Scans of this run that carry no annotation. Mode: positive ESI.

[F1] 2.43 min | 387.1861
129.1019 270
130.0518 100
130.0856 257
147.0764 119
147.1139 400
155.0821 91
157.0977 91
167.0848 209
167.1203 92
195.0798 224
204.1336 79
213.0838 110
226.1198 88
240.1377 81
244.1274 216
258.1394 145
276.1502 120
387.1883 999

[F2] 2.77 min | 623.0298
289.9405 60
329.9565 45
331.9526 130
351.9594 103
353.9560 50
373.9623 50
393.9703 222
395.9643 49
413.9757 150
415.9713 151
455.9868 196
457.9836 76
475.9927 235
477.9887 383
540.0065 999
541.0084 113
558.0186 326
623.0330 947

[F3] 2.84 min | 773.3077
275.1671 32
405.2052 60
406.2193 31
476.2472 77
515.2645 50
568.2876 35
569.2668 108
586.2936 137
587.2966 37
604.3160 32
622.0172 36
657.3204 37
658.3242 107
675.3417 999
676.3454 347
677.3399 53

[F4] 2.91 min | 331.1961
111.0944 127
129.1035 999
130.1086 115
133.0641 96
141.0589 109
141.1003 120
149.0570 200
155.1169 108
171.1063 102
186.1253 129
220.1108 118
224.1410 242
241.1322 145
242.1464 382
244.1352 94
250.1200 140
280.1497 137
287.1308 104

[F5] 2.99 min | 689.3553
284.0919 149
285.1524 178
328.0276 197
330.1874 117
396.1910 115
425.2028 109
456.2552 121
458.2288 186
512.2444 209
529.2731 389
546.2961 107
556.2762 168
583.2750 130
600.3328 150
622.0312 278
629.3125 150
655.2889 112
689.3597 999

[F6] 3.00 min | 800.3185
154.0840 38
286.1170 51
306.0508 50
341.1806 34
448.7261 35
468.1945 35
474.2796 36
503.2625 61
569.2593 34
595.3066 36
596.2817 78
613.3084 151
642.2791 35
685.3317 163
699.3179 36
702.3533 999
703.3549 276
704.3550 59

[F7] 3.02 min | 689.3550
182.0887 239
314.1855 144
330.1791 211
348.1903 352
385.2208 160
396.1924 148
458.2354 252
459.2401 140
490.2641 283
494.2271 164
512.2501 198
529.2719 355
556.2697 277
583.2908 144
600.3032 195
672.3485 231
673.3336 143
689.3588 999

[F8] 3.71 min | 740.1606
112.0531 31
136.0750 83
165.0532 203
182.0804 999
183.0825 100
622.0307 55

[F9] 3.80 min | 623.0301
289.9442 69
290.9281 49
329.9563 53
331.9531 114
333.9469 44
351.9588 97
393.9707 218
413.9742 138
415.9704 122
455.9870 185
457.9827 75
475.9935 209
477.9897 348
478.9863 48
540.0070 883
541.0061 122
558.0159 302
623.0318 999

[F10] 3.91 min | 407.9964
120.9559 100
135.9460 139
151.9722 144
159.9441 164
161.9597 247
171.9506 102
172.9555 172
175.1197 134
179.9701 413
189.9556 195
190.9641 220
199.9762 97
207.9679 999
208.9750 157
215.9653 102
225.9767 337
244.0126 96
262.1544 108

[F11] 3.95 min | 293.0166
103.0561 70
110.0640 99
110.9737 132
123.1191 63
124.0856 62
133.0694 60
138.9696 122
156.9800 388
157.0486 71
165.0065 166
170.0978 58
174.0662 63
174.9912 445
175.9942 127
193.0019 999
194.0030 98
211.0122 344
290.9808 58

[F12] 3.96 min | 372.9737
147.1111 98
154.9263 82
156.9841 303
167.1293 88
174.9892 275
192.1171 68
193.0019 999
194.0009 105
204.1136 72
211.0125 355
211.1371 71
269.0768 76
272.9572 108
275.0137 79
290.1390 69
290.9720 145
314.1822 67
324.1616 84

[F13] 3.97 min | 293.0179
100.0218 46
108.9553 60
109.0701 56
110.9729 95
128.9855 130
129.1019 48
137.0470 46
138.9703 98
141.1008 46
144.9622 50
146.9972 153
156.9809 343
165.0046 92
174.9919 598
193.0023 999
194.0090 54
211.0104 298
290.1794 49

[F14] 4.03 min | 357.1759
112.0475 191
115.0872 105
127.0841 168
129.0639 112
134.0725 96
143.0746 90
155.0775 228
164.0848 166
181.0677 86
187.1053 999
190.9650 86
209.0888 87
244.1247 270
251.1111 108
256.9958 91
269.1262 90
286.1567 468
291.1712 108

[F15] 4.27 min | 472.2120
112.0926 50
129.0651 49
130.0500 90
148.0603 84
170.0434 159
181.0979 114
187.0729 66
205.0839 220
209.0911 200
223.1197 49
240.1497 63
251.1138 149
268.1396 146
280.1374 50
308.1363 54
343.1731 297
344.1553 71
472.2137 999

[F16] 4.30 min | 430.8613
110.0252 48
129.1024 53
136.9282 88
148.0610 52
155.0729 49
159.1117 200
161.0919 56
187.1104 150
208.9659 82
234.9067 140
252.9165 317
270.9298 999
288.9437 125
327.2645 71
332.8854 137
350.8886 84
356.1242 50
399.1701 51

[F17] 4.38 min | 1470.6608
98.9860 153
196.9594 649
242.1134 42
293.1483 41
294.9362 860
392.9129 999
394.9133 53
490.8957 882
588.8727 398
686.8447 330
688.8577 52
784.8241 247
882.8063 142
980.7913 97
1078.7440 41
1080.7950 60
1176.7582 56
1274.7056 40

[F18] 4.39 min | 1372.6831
98.9866 125
196.9613 618
294.9375 623
392.9160 999
394.9204 37
490.8892 585
588.8699 236
590.8701 38
686.8397 186
784.8292 133
882.8029 53
1078.7333 39

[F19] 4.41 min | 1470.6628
98.9815 38
196.9605 999
294.9388 791
392.9140 953
394.9382 49
490.8914 847
588.8710 618
686.8404 391
688.8660 36
784.8248 230
786.8287 74
882.7470 51
882.8111 122
980.7784 37
980.8342 41
1078.7710 82
1176.7448 40
1274.7300 39

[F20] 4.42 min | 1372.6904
98.9926 30
196.9602 482
294.9387 709
392.9167 999
394.9204 61
490.8952 563
492.8946 51
588.8694 385
686.8431 191
784.8110 54
980.7111 30

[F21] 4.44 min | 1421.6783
98.9823 96
196.9619 999
294.9397 879
392.9136 699
490.8936 552
491.1438 39
543.8244 33
588.8694 378
641.7630 35
686.8450 353
739.7495 54
784.8192 178
785.8423 40
882.8088 60
980.7839 86
982.7676 42
1078.7634 55
1274.7013 52

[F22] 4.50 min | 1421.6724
98.9872 40
196.9608 999
294.9390 624
392.9137 442
490.8940 361
491.8958 35
492.9032 34
543.8256 54
588.8700 213
590.8834 36
641.7692 53
686.8477 173
739.7586 47
784.8116 163
882.8146 104
980.7764 107
1078.7120 36
1078.7706 49

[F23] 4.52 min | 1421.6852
98.9872 85
196.9606 999
198.9647 62
294.9368 852
392.9165 585
490.8908 462
543.7985 47
588.8693 427
590.8696 49
590.8915 58
641.7867 69
686.8402 351
784.8112 262
882.8074 106
980.7690 115
1078.7487 122
1176.7439 60
1274.6945 44

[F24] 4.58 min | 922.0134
112.9528 39
143.1171 39
332.8871 70
350.8987 154
351.0167 34
380.2089 36
395.6814 55
430.8600 506
445.8130 30
448.8778 32
528.8367 58
534.7983 29
789.9977 34
922.0061 999

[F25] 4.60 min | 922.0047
218.9470 29
312.3745 29
332.8844 133
334.1437 37
334.8790 37
350.9034 171
351.0512 40
382.6734 33
385.6649 33
414.8958 35
430.8599 454
433.9704 31
434.8470 41
445.8243 43
489.3154 32
528.8405 46
789.9811 39
922.0145 999

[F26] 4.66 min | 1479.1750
98.9837 65
106.9877 64
196.9604 999
294.9369 538
392.9133 328
409.9398 159
490.8895 222
507.9170 141
588.8749 164
605.8924 81
686.8326 60
698.1921 67
703.8519 114
784.8354 78
806.8020 67
899.8133 73
904.7759 80
997.7966 73

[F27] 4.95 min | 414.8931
120.9650 999
122.9707 78
138.9732 187
149.0608 167
171.0747 116
195.0824 72
218.9438 204
226.1177 156
236.9384 86
238.9385 93
240.1001 136
244.1317 256
245.1237 78
246.1386 79
254.9560 101
301.1552 135
336.9041 158
339.1624 90

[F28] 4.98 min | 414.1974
120.9668 999
129.0679 100
141.0995 100
149.0611 160
155.0810 186
169.1004 140
171.0761 190
212.1138 102
220.9146 112
238.9301 105
240.1050 86
244.1292 517
245.1251 122
254.9546 276
256.9420 143
268.1385 115
301.1526 242
339.1693 183

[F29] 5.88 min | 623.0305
269.9369 42
289.9437 59
291.9400 41
331.9532 120
351.9600 74
373.9619 51
393.9705 209
413.9762 127
415.9733 115
455.9874 188
457.9818 63
475.9924 198
477.9884 360
478.9839 44
540.0056 868
541.0084 109
558.0173 290
623.0313 999

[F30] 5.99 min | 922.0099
138.0573 74
172.0509 57
187.1107 68
211.0742 53
212.0474 100
276.1000 50
312.0708 62
380.0517 54
391.1596 68
458.1589 49
476.9908 48
478.0566 59
498.9237 57
519.1894 146
541.2236 54
707.0399 52
789.9898 64
922.0108 999

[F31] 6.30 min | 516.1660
137.0724 51
148.0369 54
150.0636 55
157.0944 53
176.0340 57
208.0533 239
226.0663 98
244.0839 381
276.1101 71
298.0889 999
332.0739 53
340.9506 55
346.1048 78
400.2001 59
403.2217 57
418.1235 125
447.1671 133
501.1640 154

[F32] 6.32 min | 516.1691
138.0505 254
186.0754 193
208.0558 657
226.0742 194
244.0777 751
245.0939 142
270.1594 134
276.1137 179
298.0907 999
301.1280 127
303.0674 155
350.0735 345
392.0932 129
418.1233 163
429.1501 155
447.1647 504
450.1808 149
501.1501 194

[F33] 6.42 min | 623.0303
269.9377 40
289.9415 49
331.9534 87
351.9593 76
353.9552 42
393.9713 191
413.9767 124
415.9724 96
455.9875 148
457.9832 51
475.9930 166
477.9890 304
478.9842 41
540.0065 876
541.0086 77
558.0166 277
559.0202 38
623.0316 999

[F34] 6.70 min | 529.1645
104.0545 172
133.0331 145
144.0642 93
150.0597 467
151.0664 151
171.0763 454
217.0823 152
217.9931 65
219.0800 489
221.0740 114
229.0578 76
247.0806 106
265.0869 999
266.0866 114
326.1623 62
342.1140 60
355.8790 61
479.1829 67

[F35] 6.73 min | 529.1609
104.0528 136
116.0390 75
133.0311 294
144.0702 93
150.0585 400
154.0519 92
171.0768 662
172.0818 163
177.0793 45
199.0730 63
217.0850 130
218.0832 52
219.0806 576
220.0810 70
247.0737 61
265.0855 999
266.0897 121
267.0839 86

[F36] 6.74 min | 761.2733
126.0568 140
138.0566 184
144.0654 39
168.0640 168
186.0763 183
187.0773 50
204.0847 301
219.0805 47
230.8056 36
265.0853 245
266.0911 44
276.1075 999
277.1143 117
287.0662 80
303.0434 42
479.1906 67
497.1902 49
567.1165 35

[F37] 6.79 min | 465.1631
104.0534 131
110.0560 45
133.0296 82
150.0571 381
152.0526 36
154.0472 76
171.0762 380
172.0768 76
200.0511 42
217.0824 66
219.0305 31
219.0825 423
220.0738 48
221.0726 32
247.0847 45
265.0853 999
266.0900 160

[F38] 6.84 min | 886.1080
150.0590 207
171.0758 190
217.0799 53
219.0791 273
220.0829 34
247.0740 43
265.0853 999
266.0875 106
267.0805 51
622.0295 204

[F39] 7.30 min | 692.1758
120.0811 109
166.0862 999
167.0873 101
622.0229 130

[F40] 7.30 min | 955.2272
120.0793 61
166.0854 999
167.0891 146
262.8915 31
331.1605 179
332.1722 93
348.0598 30
349.1179 34
353.1431 36
372.9408 35
405.9899 33
407.0105 32
456.9901 41
479.1569 31
510.2276 33
549.0885 45
661.8629 31
721.9253 33

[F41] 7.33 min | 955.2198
166.0859 999
167.0933 162
188.0627 62
264.8766 75
306.1185 50
315.1088 49
331.1666 220
332.1706 50
360.0437 51
378.9280 52
398.8073 59
428.0447 51
463.0098 51
463.1167 52
478.1922 53
573.2317 75
692.1744 67
749.0132 76

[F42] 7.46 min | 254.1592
98.0587 62
99.0638 31
118.0665 52
125.0691 126
137.0994 33
150.0902 52
154.0659 33
166.1385 45
167.1166 101
169.1306 44
174.0178 33
195.1127 999
196.1141 159
197.1246 77
254.1586 102

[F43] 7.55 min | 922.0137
120.0848 73
136.0646 54
166.0818 200
188.0636 101
278.8674 59
340.0854 53
348.0684 81
442.2152 53
452.8820 54
561.2050 58
574.6106 61
617.2785 65
629.0543 64
654.7784 56
659.0678 65
758.0856 69
883.9877 61
922.0148 999

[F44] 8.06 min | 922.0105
153.0583 58
255.0563 42
336.0566 41
361.0645 47
398.8099 65
470.8983 59
480.8842 46
562.1432 46
572.5632 55
593.9515 43
610.2317 43
625.0818 46
710.2454 43
723.8990 48
821.3722 126
822.3643 47
827.6531 47
922.0132 999

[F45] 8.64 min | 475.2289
129.1032 134
132.1010 140
159.0909 814
160.0944 153
183.0752 129
187.1060 108
199.0694 114
201.1223 268
215.1128 116
217.0804 137
217.1296 126
225.1011 999
226.1102 128
245.0780 143
253.0966 151
259.1065 257
324.1313 427
341.1602 151

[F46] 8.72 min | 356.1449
95.0614 70
96.0450 41
130.0485 92
136.0776 44
138.1014 45
148.0610 124
152.0551 135
163.0893 48
164.0826 43
169.0555 42
181.0965 999
182.1014 116
196.1036 46
209.0921 278
210.0919 69
245.1257 45
269.1356 44
277.1660 48

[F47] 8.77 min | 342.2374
127.0875 45
153.1376 148
155.0442 88
176.0554 309
181.0971 52
181.1296 45
183.1488 999
184.1508 139
197.1293 57
201.1193 50
211.1421 99
229.1532 80
243.1667 89
245.1820 103
261.1235 44
295.0940 202
313.1055 139
314.0995 72

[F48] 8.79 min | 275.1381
116.0684 88
120.0801 700
121.0824 127
130.0635 138
132.0797 999
144.0817 235
146.0565 140
150.0905 165
168.0757 95
178.0865 179
186.0877 136
188.0704 130
202.9067 83
211.0926 86
229.1389 85
231.1128 407
241.0954 88
259.1062 100

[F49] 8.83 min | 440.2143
110.0666 202
120.0540 247
134.0712 288
169.0595 227
169.1325 999
180.0758 510
183.0773 187
183.1501 276
197.1291 390
211.1444 345
229.1520 713
233.1376 304
238.1218 210
245.1849 299
266.1135 791
279.1465 538
326.2038 370
337.1826 567

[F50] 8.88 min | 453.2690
118.0881 30
153.1380 60
181.0970 57
181.1331 96
183.1122 148
199.1424 38
209.1250 38
211.1086 32
227.1390 999
228.1417 117
229.1162 125
234.1248 51
249.1692 51

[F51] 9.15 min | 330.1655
106.0500 132
120.0772 62
124.0343 56
126.0615 107
136.0601 62
138.0966 57
141.0694 172
149.0615 130
152.1097 189
155.0804 68
180.0658 65
183.1103 91
184.1198 55
197.1282 999
198.1332 215
211.1104 80
226.1269 56
265.1558 77

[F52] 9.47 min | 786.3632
167.0832 40
185.0881 69
213.0863 575
214.0898 60
229.1538 999
230.1595 65
245.1086 60
247.1084 88
284.1244 209
300.1895 111
487.1788 93
488.1811 91
512.2680 114
513.2665 55
558.2221 135
559.2245 39

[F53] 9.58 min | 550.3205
98.0592 32
126.0514 59
183.1475 58
195.1112 42
197.1283 79
229.1536 835
230.1550 96
239.1377 40
277.0646 58
322.1759 37
323.1789 34
326.2061 999
327.2113 177
328.2126 59

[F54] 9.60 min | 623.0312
287.9450 54
289.9417 41
331.9534 112
351.9572 78
373.9647 52
393.9704 195
395.9654 41
413.9760 132
415.9727 119
455.9868 208
457.9831 45
475.9920 196
477.9884 353
540.0040 843
541.0037 119
558.0139 274
623.0305 999

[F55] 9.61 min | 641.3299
120.0814 465
152.0519 101
183.1484 999
184.1490 230
189.1196 117
209.0930 99
211.1422 250
243.1332 79
245.1261 158
282.1079 82
286.1750 561
328.1647 101
330.2175 248
356.1607 89
425.2185 118
433.2401 115
453.2092 128
538.2979 99

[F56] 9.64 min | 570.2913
183.1096 51
195.1124 76
213.1260 31
263.1386 999
264.1411 140
308.1601 77
360.1922 933
361.1967 216
362.1992 34

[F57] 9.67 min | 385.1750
112.0509 81
118.0550 81
137.0712 117
152.0627 76
154.0835 67
157.0518 76
159.0717 98
193.0509 69
197.0732 90
216.0793 90
240.1013 70
247.0713 85
255.1125 336
259.1691 70
275.1622 69
301.1191 77
367.1590 112
385.1782 999

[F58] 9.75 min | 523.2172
120.0783 41
130.0659 107
132.0815 52
146.0575 82
159.0902 538
160.0985 40
166.0860 80
170.0627 46
186.0906 55
187.0853 104
188.0695 863
189.0735 110
201.1026 999
202.1038 57
205.0974 366
229.0969 126
247.1089 244
277.1167 70

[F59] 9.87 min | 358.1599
113.0688 43
116.0355 74
120.0768 33
134.0446 229
141.0654 144
141.1011 33
152.1100 64
153.1114 37
156.0580 33
160.0737 41
163.0755 33
180.0649 39
197.1272 999
198.1327 139
229.0790 42
266.1067 37
269.0831 33
322.2028 38

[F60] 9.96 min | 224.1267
134.0737 417
135.0474 437
148.0757 412
149.0170 602
152.0816 417
161.1066 999
178.0057 356
179.1062 377
180.0458 367
181.1004 346
191.0063 748
207.0272 839
208.1307 336
209.0144 874
210.0089 662
210.9849 351
213.7977 381
216.9661 482

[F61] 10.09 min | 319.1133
102.0581 52
130.0495 999
142.0281 70
148.0584 55
149.0716 76
167.9993 48
168.0659 398
170.0612 68
174.0686 56
195.0887 45
214.0711 178
219.1131 46
222.0685 46
230.1422 46
259.0907 72
260.0749 68
260.1071 55
288.1529 50

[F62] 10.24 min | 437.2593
120.0759 33
139.0597 15
175.0891 19
178.0734 17
203.0748 35
215.0351 16
250.1464 15
332.2220 16
334.2255 24
334.2850 17
349.2467 438
350.2482 131
351.2328 38
378.2222 22
391.2581 25
395.2524 45
396.2492 15
437.2631 999

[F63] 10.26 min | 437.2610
120.0842 21
178.0701 22
203.0447 18
213.0075 20
287.1494 19
334.2151 18
349.2477 408
350.2482 125
351.2350 17
375.2562 19
378.2228 48
393.2693 28
395.2641 33
396.2628 26
419.2404 19
434.2438 28
435.2462 25
437.2645 999

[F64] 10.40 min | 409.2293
128.0625 65
137.0091 72
140.0134 67
171.0100 208
174.9744 63
189.2089 73
224.0656 90
248.1607 259
267.1558 96
283.1797 64
320.1848 86
321.1880 67
338.1925 669
339.2043 79
364.1797 72
393.1767 72
407.2866 75
409.2329 999

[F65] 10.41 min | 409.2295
137.0007 49
155.0182 68
167.0748 71
169.1166 68
174.9742 100
178.0777 69
185.0719 50
187.0713 56
192.9854 50
198.0683 50
248.1582 137
258.0531 57
264.1097 77
265.1613 52
338.1942 534
339.1991 73
391.2124 51
409.2285 999

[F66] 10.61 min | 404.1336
136.0612 999
136.1069 92
137.0111 90
158.0816 90
173.0106 87
201.0341 85
208.0321 85
213.0136 107
225.1287 87
226.0467 118
246.1784 136
250.0898 115
259.1485 95
273.1270 116
279.0877 86
291.0803 83
310.0598 204
345.2465 98

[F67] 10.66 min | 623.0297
289.9449 69
309.9557 51
331.9545 118
351.9614 114
373.9647 62
393.9709 241
395.9644 71
413.9774 130
415.9731 138
455.9873 228
457.9875 75
475.9928 244
477.9875 376
478.9969 52
540.0048 925
541.0065 175
558.0148 342
623.0325 999

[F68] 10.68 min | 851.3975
136.1239 77
208.0319 43
247.8462 42
286.0700 67
295.0336 44
390.1716 49
395.1965 72
401.0806 42
416.2180 43
437.1921 999
438.1970 365
439.2090 90
549.4839 387
551.4642 46
643.9963 70
734.4679 45
767.9540 45
849.3265 59

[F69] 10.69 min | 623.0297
125.9901 53
287.9474 52
289.9431 61
311.9479 48
331.9534 120
351.9599 69
393.9706 154
395.9652 55
413.9787 113
415.9709 107
455.9879 159
457.9892 69
475.9936 203
477.9892 324
540.0072 892
541.0081 96
558.0166 276
623.0316 999

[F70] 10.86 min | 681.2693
134.0394 76
155.0825 94
170.0810 107
239.1212 121
269.1213 109
315.1334 405
317.1653 78
335.2062 82
337.2297 89
367.0537 115
367.2746 101
410.1397 87
545.2846 84
591.2919 214
622.0465 90
635.2964 156
679.4538 166
681.2708 999

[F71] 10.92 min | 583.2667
121.0987 47
170.0826 41
189.0903 53
197.1226 44
245.0892 43
270.1554 51
294.1718 46
302.1207 58
314.1572 64
315.1240 49
324.0952 44
365.1512 44
382.1457 50
406.2343 63
475.9871 51
558.0217 109
581.2869 45
583.2712 999

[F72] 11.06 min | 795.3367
102.0533 110
125.0177 78
126.0977 86
136.0625 124
149.1327 78
173.0774 78
174.0433 81
197.0536 96
223.1050 82
345.0823 104
355.2419 99
372.0924 102
410.2115 76
479.0923 82
507.7260 97
705.3509 85
744.3218 80
795.3453 999

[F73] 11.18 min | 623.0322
274.9362 52
287.9498 70
289.9450 79
309.9517 52
331.9533 121
351.9600 102
352.9460 59
393.9717 222
413.9749 133
415.9723 172
455.9872 194
457.9853 94
475.9932 279
477.9902 323
540.0059 946
541.0083 134
558.0178 311
623.0319 999

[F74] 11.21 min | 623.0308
289.9437 71
291.9360 46
331.9526 124
333.9447 53
351.9598 72
393.9694 208
411.9799 49
413.9771 147
415.9736 133
455.9869 197
457.9805 46
475.9948 212
477.9883 371
478.9800 48
540.0045 934
541.0056 95
558.0174 266
623.0308 999

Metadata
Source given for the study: Colostethus panamansis
MS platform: maXis
Sample: setting: dorsal skin; extract: ethyl acetate; medium: R2A broth
Dataset: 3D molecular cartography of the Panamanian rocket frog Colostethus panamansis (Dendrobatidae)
